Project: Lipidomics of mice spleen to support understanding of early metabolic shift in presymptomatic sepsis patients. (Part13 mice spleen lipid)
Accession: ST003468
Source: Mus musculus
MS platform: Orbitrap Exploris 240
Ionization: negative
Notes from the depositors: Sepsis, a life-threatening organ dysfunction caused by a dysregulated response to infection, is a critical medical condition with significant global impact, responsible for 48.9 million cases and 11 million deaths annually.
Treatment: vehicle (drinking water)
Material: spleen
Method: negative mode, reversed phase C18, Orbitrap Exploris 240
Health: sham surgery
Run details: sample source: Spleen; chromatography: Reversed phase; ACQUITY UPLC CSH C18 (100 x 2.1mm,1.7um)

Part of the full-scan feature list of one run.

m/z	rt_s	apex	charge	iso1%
221.842	32	8.5e5	-	-
255.822	32	6.8e5	-	-
259.816	32	2.4e5	-	-
339.916	32	1.9e5	-	-
341.913	32	1.9e5	-	-
492.109	32	1.4e5	1	18
299.866	32	1.3e5	-	-
273.827	32	1.3e5	-	-
297.869	32	1.3e5	-	-
257.819	33	6.7e5	-	-
228.846	33	5.8e5	-	-
242.898	33	4.6e5	-	-
209.834	33	4.2e5	-	-
230.843	33	4.1e5	-	-
244.895	33	3.5e5	-	-
278.828	33	2.3e5	-	-
219.892	33	1.7e5	-	-
221.889	33	1.6e5	-	-
280.825	33	1.5e5	-	-
267.073	34	3.2e5	-	-
222.856	34	1.4e5	-	-
211.018	34	1.3e5	-	-
280.952	34	2.6e5	-	-
243.062	34	2.1e5	-	-
248.960	34	1.6e5	-	-
394.892	34	1.5e5	-	-
226.966	35	1.7e5	-	-
378.918	35	1.6e5	-	-
435.957	36	1.8e5	-	-
221.025	37	4.0e5	-	-
282.989	37	3.2e5	-	-
456.862	37	1.6e5	-	-
204.974	37	1.3e5	-	-
260.932	38	2.9e5	-	-
262.930	38	2.2e5	-	-
301.000	38	1.3e5	-	-
251.966	38	1.3e5	-	-
535.996	38	7.7e5	1	41
339.955	38	6.7e5	1	18
342.992	38	4.5e5	1	28
385.961	38	4.5e5	1	26
224.027	38	4.5e5	-	-
299.002	38	2.0e5	-	-
325.017	38	1.8e5	-	-
291.885	38	1.8e5	-	-
355.009	38	1.8e5	-	-
387.000	38	1.7e5	-	-
479.029	38	1.5e5	-	-
254.937	38	1.5e5	-	-
375.932	39	1.1e6	1	21
309.963	39	8.1e5	1	13
282.010	39	5.5e5	-	-
459.998	39	5.5e5	1	42
301.931	39	5.2e5	1	15
384.000	39	5.1e5	1	28
283.006	39	5.1e5	-	-
225.008	39	4.1e5	-	-
219.060	39	3.6e5	1	11
225.025	39	3.5e5	-	-
241.039	39	2.2e5	-	-
355.047	39	1.6e5	-	-
521.981	39	1.5e5	-	-
255.945	39	1.4e5	-	-
301.914	39	1.4e5	-	-
289.906	40	6.0e5	1	16
365.903	40	5.7e5	1	24
228.960	40	3.9e5	-	-
242.176	40	3.3e5	1	12
319.080	40	2.8e5	-	-
230.957	40	2.8e5	-	-
253.015	40	1.8e5	-	-
247.963	40	1.6e5	-	-
610.015	40	1.8e5	-	-
293.900	40	1.3e5	-	-
205.840	42	2.0e5	-	-
219.845	42	3.4e5	-	-
441.919	42	2.3e5	-	-
426.952	42	1.9e5	-	-
401.950	42	1.6e5	-	-
321.059	42	1.5e5	-	-
490.993	42	1.3e5	-	-
684.034	43	1.9e5	-	-
433.006	43	1.3e5	-	-
325.967	44	3.5e5	-	-
299.043	44	8.8e5	-	-
323.969	44	6.6e5	-	-
209.155	44	5.8e5	-	-
295.091	44	4.2e5	-	-
420.250	44	4.2e5	-	-
253.144	44	3.6e5	-	-
267.002	44	3.4e5	-	-
351.034	44	3.0e5	-	-
374.244	44	2.9e5	-	-
269.131	44	2.5e5	-	-
304.958	44	2.4e5	-	-
261.070	44	2.0e5	-	-
379.069	44	1.8e5	-	-
203.065	44	1.7e5	-	-
267.096	44	1.7e5	-	-
317.037	44	1.5e5	-	-
269.001	44	1.4e5	-	-
397.002	44	1.4e5	-	-
339.074	45	1.1e6	-	-
574.038	45	9.4e5	1	29
538.061	45	7.4e5	1	29
226.007	45	5.8e5	-	-
315.058	45	5.1e5	1	14
404.150	45	4.3e5	-	-
339.200	45	3.4e5	-	-
493.242	45	3.0e5	-	-
421.226	45	3.0e5	-	-
373.045	45	2.9e5	-	-
529.166	45	2.2e5	-	-
398.036	45	2.2e5	-	-
548.091	45	2.1e5	-	-
395.005	45	2.1e5	-	-
203.074	45	2.1e5	-	-
310.870	45	1.8e5	-	-
277.184	45	1.7e5	-	-
677.221	45	1.7e5	-	-
338.060	45	1.5e5	-	-
353.013	45	1.4e5	-	-
382.949	45	1.3e5	-	-
433.964	45	9.7e5	1	32
381.986	45	7.0e5	1	27
240.059	45	6.4e5	-	-
203.087	45	6.3e5	-	-
227.005	45	5.5e5	-	-
241.056	45	5.2e5	-	-
338.984	45	4.2e5	-	-
578.033	45	3.5e5	-	-
487.113	45	3.1e5	-	-
353.031	45	2.1e5	-	-
384.950	45	1.9e5	-	-
475.197	45	1.6e5	-	-
670.251	45	1.6e5	-	-
542.055	45	1.5e5	-	-
400.945	45	1.3e5	-	-
339.992	45	1.3e5	-	-
265.148	46	1.1e6	-	-
423.935	46	8.6e5	1	30
608.036	46	8.6e5	1	40
405.011	46	8.0e5	1	24
327.034	46	7.7e5	1	15
530.042	46	7.6e5	1	54
449.951	46	4.8e5	1	30
339.056	46	4.1e5	-	-
459.980	46	3.6e5	-	-
439.922	46	3.0e5	-	-
451.969	46	2.9e5	-	-
427.989	46	2.1e5	-	-
369.080	46	1.9e5	-	-
201.071	46	1.5e5	-	-
227.495	46	1.5e5	-	-
293.177	46	1.3e5	-	-
375.024	46	1.3e5	-	-
371.957	47	8.1e5	1	20
399.035	47	5.5e5	-	-
377.946	47	4.8e5	1	28
297.153	47	4.7e5	1	25
328.955	47	4.3e5	-	-
371.041	47	3.6e5	-	-
261.114	47	3.2e5	-	-
203.082	47	2.4e5	-	-
330.953	47	2.0e5	-	-
423.016	47	1.8e5	-	-
400.972	47	1.8e5	-	-
660.222	47	1.3e5	-	-
396.959	47	7.1e5	1	18
367.918	47	6.1e5	-	-
386.930	47	2.8e5	-	-
365.090	47	2.3e5	-	-
361.929	47	1.9e5	-	-
441.919	47	1.5e5	-	-
505.047	47	1.2e5	-	-
487.993	48	5.6e5	-	-
293.087	48	5.1e5	-	-
321.904	48	1.4e5	-	-
566.018	48	1.3e5	-	-
371.066	49	7.2e5	1	28
413.923	49	4.1e5	-	-
417.046	49	3.6e5	-	-
434.872	49	2.5e5	-	-
417.961	49	2.4e5	-	-
593.097	49	1.3e5	-	-
399.901	49	8.7e5	1	25
603.991	49	8.1e5	1	44
429.987	49	7.1e5	1	22
451.016	49	6.1e5	1	29
415.086	49	5.9e5	1	20
285.065	49	4.5e5	-	-
283.067	49	3.9e5	-	-
401.993	49	3.7e5	1	31
391.963	49	3.4e5	-	-
682.054	49	3.2e5	1	40
612.024	49	3.0e5	1	53
819.110	49	2.9e5	-	-
469.021	49	2.7e5	-	-
622.052	49	2.6e5	1	43
459.912	49	2.5e5	-	-
461.909	49	2.5e5	-	-
434.010	49	2.1e5	-	-
432.936	49	1.9e5	-	-
367.987	49	1.9e5	-	-
607.986	49	1.9e5	-	-
471.938	49	1.7e5	-	-
393.961	49	1.6e5	-	-
493.063	49	1.4e5	-	-
234.762	49	1.3e5	-	-
333.118	49	1.3e5	-	-
403.895	50	3.4e5	-	-
469.941	50	2.9e5	-	-
407.933	50	2.6e5	1	25
488.994	50	2.3e5	-	-
445.041	50	1.5e5	-	-
489.991	50	1.4e5	-	-
459.040	51	1.1e6	1	33
477.964	51	9.2e5	1	35
325.996	51	6.5e5	1	15
530.086	51	5.1e5	-	-
336.025	51	5.1e5	-	-
511.162	51	4.7e5	1	35
540.115	51	3.7e5	-	-
309.174	51	3.1e5	-	-
414.995	51	2.5e5	-	-
494.108	51	1.7e5	-	-
652.062	52	1.0e6	1	54
311.169	52	9.8e5	1	17
299.026	52	6.4e5	1	25
642.033	52	5.0e5	1	53
623.109	52	4.3e5	-	-
568.128	52	3.9e5	-	-
279.197	52	2.2e5	-	-
445.976	53	7.0e5	1	30
451.966	53	6.2e5	1	29
606.056	53	5.9e5	1	47
313.078	53	5.4e5	-	-
507.983	53	5.0e5	1	36
473.054	53	4.8e5	1	30
456.005	53	4.1e5	1	29
651.121	53	3.0e5	-	-
401.052	53	2.9e5	-	-
421.226	53	2.5e5	-	-
472.055	53	1.5e5	-	-
335.223	53	1.4e5	-	-
756.073	53	1.4e5	-	-
491.979	53	1.3e5	-	-
441.937	53	8.8e5	1	23
470.978	53	6.7e5	1	31
460.949	53	6.2e5	-	-
497.954	53	5.8e5	1	45
479.030	53	3.3e5	1	31
396.001	53	3.1e5	1	38
497.034	53	2.8e5	-	-
716.052	53	2.7e5	1	42
525.988	53	2.7e5	-	-
445.060	53	2.0e5	1	43
462.946	53	2.0e5	-	-
403.048	53	1.9e5	-	-
515.959	53	1.9e5	-	-
678.080	53	1.6e5	1	52
433.043	53	1.5e5	-	-
489.014	54	3.3e5	-	-
353.200	54	1.7e5	-	-
666.059	55	7.1e5	1	61
423.927	55	1.1e6	1	33
427.921	55	2.7e5	-	-
456.963	55	2.1e5	-	-
210.012	55	1.6e5	-	-
431.961	55	1.6e5	-	-
232.764	55	1.4e5	-	-
211.010	55	1.4e5	-	-
491.998	57	1.2e5	-	-
473.073	57	1.9e5	-	-
325.184	58	7.2e5	1	21
224.027	58	3.4e5	-	-
293.179	58	2.9e5	-	-
225.025	58	2.4e5	-	-
204.974	59	1.3e5	-	-
501.099	59	4.7e5	1	37
207.837	59	3.0e5	-	-
257.819	59	1.3e5	-	-
217.865	60	1.4e5	-	-
538.315	61	2.5e5	1	28
499.944	61	2.3e5	1	29
359.083	61	2.2e5	1	26
474.998	61	2.2e5	-	-
489.050	61	8.7e5	1	35
507.975	61	4.9e5	1	39
562.012	61	3.5e5	1	35
533.059	61	3.3e5	1	47
518.004	61	3.0e5	1	49
553.981	61	1.7e5	1	45
552.984	61	1.4e5	-	-
229.874	62	1.3e5	-	-
533.998	62	7.4e5	1	39
656.318	62	2.7e5	-	-
718.288	62	2.4e5	1	52
475.052	62	1.7e5	-	-
654.236	62	1.3e5	-	-
578.301	62	1.3e5	-	-
786.275	62	1.3e5	-	-
832.071	63	1.1e6	-	-
833.072	63	9.8e5	1	77
425.053	63	7.8e5	1	34
517.935	63	5.4e5	-	-
477.049	63	2.1e5	-	-
452.071	63	1.4e5	-	-
343.227	63	1.3e5	-	-
801.138	64	5.0e5	-	-
632.317	64	2.9e5	-	-
754.094	64	2.3e5	-	-
201.071	64	1.7e5	-	-
601.008	64	1.5e5	-	-
227.495	64	1.3e5	-	-
571.973	64	1.1e6	1	37
582.002	64	9.0e5	1	45
519.995	64	8.6e5	1	39
203.087	64	7.6e5	-	-
864.089	64	6.6e5	1	80
845.164	64	6.2e5	1	71
553.048	64	6.0e5	1	41
544.997	64	5.4e5	1	46
470.019	64	3.6e5	1	34
475.071	64	3.2e5	1	40
203.074	64	3.2e5	-	-
534.969	64	3.1e5	1	47
868.086	64	2.5e5	-	-
827.118	64	2.2e5	-	-
516.024	64	2.1e5	-	-
826.118	64	1.8e5	-	-
423.074	64	1.8e5	-	-
694.288	64	1.7e5	-	-
616.325	64	1.6e5	-	-
580.005	64	1.5e5	-	-
320.886	64	1.3e5	-	-
507.938	65	8.8e5	1	40
530.023	65	6.4e5	1	46
814.061	65	6.1e5	1	61
547.073	65	4.8e5	1	55
517.970	65	4.7e5	1	30
519.078	65	3.2e5	1	29
614.346	65	2.6e5	-	-
546.074	65	2.5e5	-	-
571.054	65	2.4e5	1	37
549.010	65	2.3e5	1	33
568.266	65	2.1e5	-	-
784.993	65	1.8e5	-	-
624.049	65	1.7e5	-	-
589.978	65	1.6e5	1	51
575.969	65	1.5e5	-	-
614.020	65	1.4e5	-	-
818.288	65	1.3e5	-	-
515.957	66	8.1e5	1	28
319.228	66	4.9e5	-	-
600.007	66	3.1e5	-	-
497.910	66	3.0e5	1	41
549.936	66	2.1e5	-	-
630.236	66	1.9e5	-	-
565.997	66	1.4e5	-	-
510.970	66	1.4e5	-	-
547.938	66	1.4e5	-	-
808.260	66	1.4e5	-	-
339.199	66	4.3e5	1	24
476.278	67	5.5e5	1	27
526.294	68	3.8e5	1	33
562.012	68	3.0e5	1	33
533.058	68	3.5e5	-	-
551.983	68	2.9e5	1	42
596.260	68	1.5e5	1	26
658.231	68	1.2e5	1	37
609.038	70	3.1e5	1	36
257.819	70	1.7e5	-	-
229.874	70	1.5e5	-	-
590.346	70	3.0e5	1	35
215.868	70	2.8e5	-	-
205.840	71	3.1e5	-	-
207.837	71	3.1e5	-	-
554.288	71	2.7e5	1	34
219.845	72	6.1e5	-	-
297.047	72	2.0e5	1	22
446.385	74	8.0e5	1	29
607.077	74	1.9e5	1	47
626.002	74	1.9e5	1	45
217.866	74	1.7e5	-	-
636.031	74	1.6e5	1	41
549.053	74	2.7e5	1	41
526.294	74	1.4e5	-	-
567.980	74	1.3e5	1	42
518.004	76	1.1e6	1	35
497.946	76	8.1e5	1	38
283.031	76	5.1e5	-	-
501.941	76	2.1e5	1	25
557.956	76	1.6e5	1	44
505.980	76	1.4e5	1	33
563.033	76	2.8e5	-	-
489.278	76	1.6e5	1	25
571.929	76	1.3e5	1	30
473.282	78	7.2e5	1	30
261.892	78	1.3e5	-	-
